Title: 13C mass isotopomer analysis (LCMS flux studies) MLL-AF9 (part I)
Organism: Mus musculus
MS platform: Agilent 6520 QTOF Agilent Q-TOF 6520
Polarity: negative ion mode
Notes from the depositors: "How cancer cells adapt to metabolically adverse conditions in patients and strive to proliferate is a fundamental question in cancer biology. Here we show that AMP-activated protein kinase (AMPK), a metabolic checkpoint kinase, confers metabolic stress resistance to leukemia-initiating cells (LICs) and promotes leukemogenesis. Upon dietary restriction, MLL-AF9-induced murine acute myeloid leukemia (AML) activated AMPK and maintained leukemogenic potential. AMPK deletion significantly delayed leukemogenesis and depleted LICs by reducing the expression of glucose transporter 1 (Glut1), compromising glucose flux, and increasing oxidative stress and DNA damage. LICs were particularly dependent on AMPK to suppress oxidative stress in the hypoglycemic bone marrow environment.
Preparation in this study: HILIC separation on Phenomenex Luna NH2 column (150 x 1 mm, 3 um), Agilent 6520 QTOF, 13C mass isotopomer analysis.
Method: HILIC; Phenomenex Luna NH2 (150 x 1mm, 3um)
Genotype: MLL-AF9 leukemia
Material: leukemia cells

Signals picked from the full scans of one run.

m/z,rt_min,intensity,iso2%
794.167,1.77,2.5e3,-
607.289,1.77,2.5e3,-
501.259,1.77,2.3e3,-
441.275,1.79,1.8e3,-
515.298,1.80,2.8e3,-
343.169,1.80,2.6e3,-
513.291,1.80,1.9e3,-
697.331,1.80,1.7e3,-
585.340,1.80,1.7e3,-
571.314,1.80,1.6e3,-
437.143,1.80,1.5e3,-
467.167,1.80,1.4e3,-
533.127,1.80,1.4e3,-
461.325,1.82,2.2e3,-
385.255,1.82,1.6e3,-
289.215,1.82,1.5e3,-
673.528,1.84,1.6e3,-
533.122,1.84,1.4e3,-
520.111,1.84,1.4e3,-
412.264,1.84,1.3e3,-
149.009,1.85,4.2e3,-
463.323,1.85,2.9e3,-
297.046,1.85,2.5e3,-
647.127,1.85,2.4e3,-
646.130,1.85,1.7e3,-
441.287,1.85,1.7e3,-
241.065,1.85,1.7e3,-
348.272,1.85,1.5e3,-
767.544,1.85,1.5e3,-
219.173,1.85,1.4e3,-
387.273,1.87,5.8e3,-
375.275,1.87,3.4e3,-
221.153,1.87,3.3e3,-
633.505,1.87,2.8e3,-
369.243,1.87,2.4e3,-
489.334,1.87,2.0e3,-
459.330,1.87,1.7e3,-
381.249,1.87,1.7e3,-
466.302,1.87,1.4e3,-
269.247,1.87,1.3e3,-
869.679,1.89,3.4e3,-
519.109,1.89,3.2e3,-
721.148,1.89,2.9e3,-
530.299,1.89,2.7e3,-
425.298,1.89,2.6e3,-
297.243,1.89,2.4e3,-
720.152,1.89,2.2e3,-
324.230,1.89,2.0e3,-
441.279,1.89,1.9e3,-
860.635,1.89,1.7e3,-
431.172,1.89,1.5e3,-
227.200,1.89,1.4e3,-
558.320,1.89,1.3e3,-
361.259,1.90,2.2e3,-
628.535,1.90,1.8e3,-
91.022,1.90,1.8e3,-
371.276,1.90,1.8e3,-
521.106,1.90,1.5e3,-
793.572,1.90,1.4e3,-
437.290,1.92,5.5e3,64
776.562,1.92,5.0e3,-
411.266,1.92,4.4e3,-
392.284,1.92,3.7e3,-
766.538,1.92,2.9e3,-
781.574,1.92,2.5e3,-
554.338,1.92,1.7e3,-
818.488,1.94,3.3e3,-
768.552,1.94,3.3e3,-
724.498,1.94,1.5e3,-
778.575,1.95,4.7e3,-
716.607,1.95,4.0e3,-
281.247,1.95,3.1e3,-
225.024,1.95,1.6e3,-
489.348,1.95,1.4e3,-
830.621,1.97,4.9e3,68
777.566,1.97,2.4e3,-
795.580,1.97,1.5e3,-
303.231,1.97,1.4e3,-
207.067,1.97,1.4e3,-
533.398,1.99,5.6e3,-
804.602,1.99,3.7e3,-
539.319,1.99,3.5e3,-
477.352,1.99,3.1e3,-
873.701,1.99,2.8e3,50
729.423,1.99,2.6e3,-
401.321,1.99,1.8e3,-
872.672,1.99,1.4e3,-
599.523,2.00,5.8e3,-
600.516,2.00,4.4e3,-
780.571,2.00,4.0e3,-
170.027,2.00,3.9e3,-
870.688,2.00,3.3e3,-
754.569,2.00,3.2e3,-
711.466,2.00,2.9e3,-
575.449,2.00,2.6e3,-
809.625,2.00,2.5e3,-
799.645,2.00,2.3e3,-
770.604,2.00,2.3e3,-
886.650,2.00,2.2e3,58
311.293,2.00,2.1e3,-
333.228,2.00,1.9e3,-
649.629,2.00,1.8e3,-
868.684,2.00,1.8e3,-
858.634,2.00,1.8e3,-
574.493,2.00,1.7e3,-
785.662,2.00,1.4e3,-
623.575,2.00,1.4e3,-
694.659,2.02,6.0e3,-
810.674,2.02,4.9e3,-
782.636,2.02,4.9e3,27
796.569,2.02,3.9e3,-
792.590,2.02,3.3e3,-
794.557,2.02,2.8e3,-
479.362,2.02,2.8e3,-
756.579,2.02,2.7e3,-
826.667,2.02,2.6e3,-
509.358,2.02,2.5e3,53
793.307,2.02,2.5e3,52
860.637,2.02,2.1e3,-
765.397,2.02,1.9e3,64
795.592,2.02,1.8e3,-
827.636,2.02,1.8e3,-
865.655,2.02,1.7e3,-
438.299,2.02,1.6e3,-
665.302,2.02,1.5e3,-
775.609,2.02,1.4e3,-
808.608,2.04,5.0e3,-
645.594,2.04,3.8e3,-
798.627,2.04,3.4e3,-
459.365,2.04,3.4e3,-
392.272,2.04,2.4e3,-
711.629,2.04,2.1e3,-
646.610,2.05,5.6e3,-
687.402,2.05,4.6e3,44
635.509,2.05,3.9e3,-
757.606,2.05,2.8e3,-
289.083,2.05,2.5e3,-
607.483,2.05,2.2e3,-
816.610,2.05,2.0e3,-
609.489,2.05,1.3e3,-
648.624,2.07,3.7e3,-
599.365,2.07,2.8e3,-
613.498,2.07,2.2e3,-
794.565,2.07,2.2e3,-
772.584,2.07,1.8e3,-
566.549,2.07,1.5e3,-
667.297,2.07,1.2e3,-
379.261,2.09,5.9e3,52
791.599,2.09,3.2e3,-
825.597,2.09,2.4e3,-
483.358,2.09,1.8e3,-
858.620,2.09,1.7e3,-
411.257,2.10,4.0e3,-
410.274,2.10,2.5e3,-
636.545,2.10,2.1e3,-
453.318,2.10,1.9e3,-
618.489,2.10,1.7e3,-
647.611,2.12,2.8e3,-
695.650,2.12,2.7e3,-
408.282,2.12,1.7e3,-
372.302,2.12,1.7e3,-
515.426,2.12,1.4e3,-
277.057,2.12,1.2e3,-
790.596,2.14,5.9e3,-
731.570,2.14,2.2e3,-
377.298,2.14,1.5e3,-
480.173,2.14,1.2e3,-
735.576,2.15,4.6e3,-
741.336,2.15,1.4e3,-
432.338,2.15,1.3e3,-
437.309,2.17,3.4e3,-
591.317,2.17,2.0e3,-
757.587,2.17,1.6e3,-
597.354,2.17,1.5e3,-
873.692,2.17,1.5e3,-
715.433,2.19,4.8e3,54
435.324,2.19,4.7e3,-
734.579,2.19,4.7e3,-
713.604,2.19,2.8e3,-
823.616,2.19,2.8e3,-
739.547,2.19,1.5e3,-
211.132,2.20,2.1e3,-
958.974,2.20,2.1e3,-
705.992,2.20,1.3e3,-
732.573,2.20,1.2e3,-
714.618,2.22,2.2e3,-
997.014,2.22,2.1e3,-
718.591,2.22,1.5e3,-
831.604,2.22,1.4e3,-
676.577,2.22,1.4e3,-
761.586,2.22,1.2e3,-
755.550,2.24,3.2e3,-
827.578,2.24,3.1e3,-
638.577,2.24,2.9e3,-
696.625,2.24,2.8e3,-
829.570,2.24,2.1e3,-
1090.249,2.24,2.0e3,-
736.582,2.24,2.0e3,-
675.555,2.24,1.7e3,-
699.603,2.24,1.4e3,-
719.592,2.24,1.4e3,-
601.364,2.24,1.3e3,-
615.534,2.25,4.4e3,-
713.590,2.25,2.5e3,-
469.118,2.25,2.5e3,-
551.373,2.25,2.3e3,-
697.619,2.25,1.8e3,-
747.376,2.25,1.7e3,73
705.555,2.27,5.8e3,-
710.599,2.27,5.7e3,-
694.642,2.27,5.3e3,-
711.590,2.27,4.8e3,-
753.555,2.27,4.7e3,-
645.581,2.27,4.6e3,-
390.829,2.27,3.9e3,-
637.484,2.27,3.2e3,-
674.582,2.27,3.1e3,-
589.488,2.27,2.9e3,45
469.113,2.27,2.7e3,-
717.578,2.27,2.7e3,-
426.787,2.27,2.5e3,-
1091.244,2.27,2.5e3,57
749.586,2.27,2.4e3,-
828.570,2.27,2.2e3,-
386.831,2.27,2.0e3,-
739.556,2.27,1.8e3,-
676.591,2.27,1.5e3,-
553.189,2.27,1.4e3,-
590.171,2.27,1.4e3,-
709.601,2.29,5.9e3,-
397.090,2.29,5.6e3,-
617.496,2.29,4.6e3,-
712.599,2.29,4.5e3,-
695.173,2.29,4.3e3,58
388.832,2.29,3.8e3,-
752.567,2.29,3.7e3,-
649.461,2.29,3.4e3,-
805.987,2.29,3.3e3,-
575.116,2.29,3.3e3,-
424.792,2.29,3.1e3,-
455.062,2.29,3.0e3,-
463.352,2.29,3.0e3,-
422.794,2.29,3.0e3,-
698.605,2.29,2.8e3,-
452.164,2.29,2.7e3,-
324.074,2.29,2.2e3,-
1089.242,2.29,2.1e3,-
149.013,2.29,1.5e3,-
346.120,2.29,1.5e3,-
468.315,2.30,5.7e3,-
425.305,2.30,4.0e3,-
455.325,2.30,2.6e3,-
249.161,2.30,2.5e3,-
174.055,2.30,2.3e3,-
437.137,2.30,1.6e3,-
134.894,2.30,1.4e3,-
719.217,2.30,1.2e3,-
713.186,2.32,4.5e3,65
659.200,2.32,4.2e3,-
369.240,2.32,3.9e3,-
211.079,2.32,3.6e3,-
593.131,2.32,3.4e3,-
313.095,2.32,3.1e3,-
539.143,2.32,2.7e3,-
479.292,2.32,2.1e3,-
93.034,2.32,1.7e3,-
471.314,2.32,1.6e3,-
372.161,2.32,1.5e3,-
478.296,2.34,5.3e3,-
1051.652,2.34,5.1e3,-
590.258,2.34,4.8e3,33
604.313,2.34,4.4e3,-
452.281,2.34,4.1e3,-
281.247,2.34,3.7e3,-
844.947,2.34,3.6e3,-
224.068,2.34,3.2e3,-
894.945,2.34,2.7e3,-
628.370,2.34,2.7e3,-
227.200,2.34,2.6e3,-
608.389,2.34,2.4e3,-
626.346,2.34,2.4e3,-
794.951,2.34,2.2e3,-
135.046,2.34,2.1e3,-
253.216,2.34,1.9e3,-
539.344,2.34,1.7e3,-
1011.654,2.35,5.3e3,-
391.286,2.35,5.2e3,-
1039.680,2.35,4.7e3,44
538.350,2.35,3.6e3,-
1081.694,2.35,3.1e3,-
1037.670,2.35,3.0e3,-
744.950,2.35,2.5e3,-
944.942,2.35,2.4e3,-
1079.682,2.35,2.3e3,-
694.956,2.35,2.2e3,-
241.081,2.35,1.9e3,-
606.231,2.35,1.7e3,-
824.528,2.37,5.2e3,66
356.103,2.37,3.7e3,-
564.348,2.37,3.4e3,-
754.490,2.37,3.2e3,-
852.552,2.37,2.9e3,-
680.445,2.37,2.2e3,-
804.552,2.37,1.9e3,-
153.991,2.37,1.8e3,-
488.289,2.37,1.5e3,-
544.965,2.37,1.5e3,-
594.964,2.37,1.4e3,-
634.267,2.37,1.3e3,-
616.288,2.39,4.5e3,-
656.405,2.39,4.4e3,-
682.422,2.39,3.8e3,-
586.364,2.39,3.4e3,-
850.547,2.39,3.2e3,-
296.081,2.39,2.7e3,-
632.260,2.39,1.9e3,-
706.468,2.39,1.6e3,-
380.974,2.39,1.5e3,-
480.967,2.39,1.3e3,-
494.969,2.39,1.3e3,-
494.357,2.40,4.3e3,-
756.497,2.40,3.5e3,82
780.522,2.42,3.4e3,-
863.652,2.42,1.8e3,-
497.252,2.42,1.6e3,-
777.563,2.42,1.6e3,-
374.137,2.42,1.5e3,-
851.564,2.42,1.5e3,-
876.587,2.42,1.3e3,-
699.495,2.42,1.3e3,-
588.374,2.44,4.1e3,-
708.440,2.44,2.2e3,-
864.649,2.44,1.8e3,-
539.251,2.44,1.8e3,-
854.550,2.44,1.7e3,-
734.456,2.44,1.6e3,-
732.504,2.44,1.6e3,-
280.981,2.44,1.4e3,-
670.419,2.44,1.2e3,-
230.983,2.44,1.2e3,-
590.363,2.45,4.8e3,37
390.167,2.45,3.5e3,-
832.572,2.45,2.9e3,-
768.542,2.45,2.8e3,-
305.081,2.45,2.4e3,-
696.438,2.45,1.3e3,-
265.041,2.45,1.3e3,-
696.176,2.45,1.3e3,-
263.045,2.47,3.2e3,-
729.560,2.47,2.7e3,-
816.598,2.47,2.1e3,-
642.427,2.47,1.4e3,-
793.586,2.47,1.4e3,-
830.587,2.47,1.3e3,-
834.608,2.49,5.6e3,48
647.463,2.49,4.4e3,-
821.623,2.49,4.0e3,-
465.148,2.49,3.6e3,-
489.276,2.49,2.6e3,-
673.479,2.49,2.2e3,-
633.497,2.49,1.9e3,-
798.528,2.49,1.5e3,-
674.491,2.49,1.4e3,-
663.522,2.49,1.3e3,-
778.563,2.50,2.0e3,-
675.497,2.50,1.8e3,-
670.424,2.50,1.5e3,-
473.282,2.52,4.4e3,-
619.428,2.52,1.8e3,-
797.537,2.52,1.7e3,-
618.394,2.52,1.7e3,-
377.268,2.52,1.5e3,-
411.110,2.52,1.2e3,-
649.470,2.54,1.4e3,-
572.381,2.54,1.3e3,-
351.220,2.55,5.7e3,-
770.487,2.55,4.6e3,-
653.300,2.55,3.9e3,-
335.225,2.55,3.6e3,-
776.550,2.55,2.6e3,-
795.540,2.55,1.5e3,-
882.513,2.55,1.4e3,-
744.542,2.57,2.3e3,-
863.648,2.57,1.8e3,-
485.280,2.57,1.4e3,-
883.519,2.57,1.3e3,-
439.273,2.57,1.3e3,-
381.231,2.59,4.8e3,-
796.518,2.59,3.4e3,-
528.274,2.59,3.2e3,-
425.256,2.59,2.0e3,-
368.975,2.59,1.9e3,-
411.106,2.59,1.6e3,-
858.577,2.59,1.4e3,-
422.308,2.60,4.7e3,-
230.985,2.60,1.5e3,-
769.544,2.60,1.3e3,-
684.437,2.62,4.2e3,-
504.275,2.62,2.0e3,-
506.291,2.62,1.4e3,-
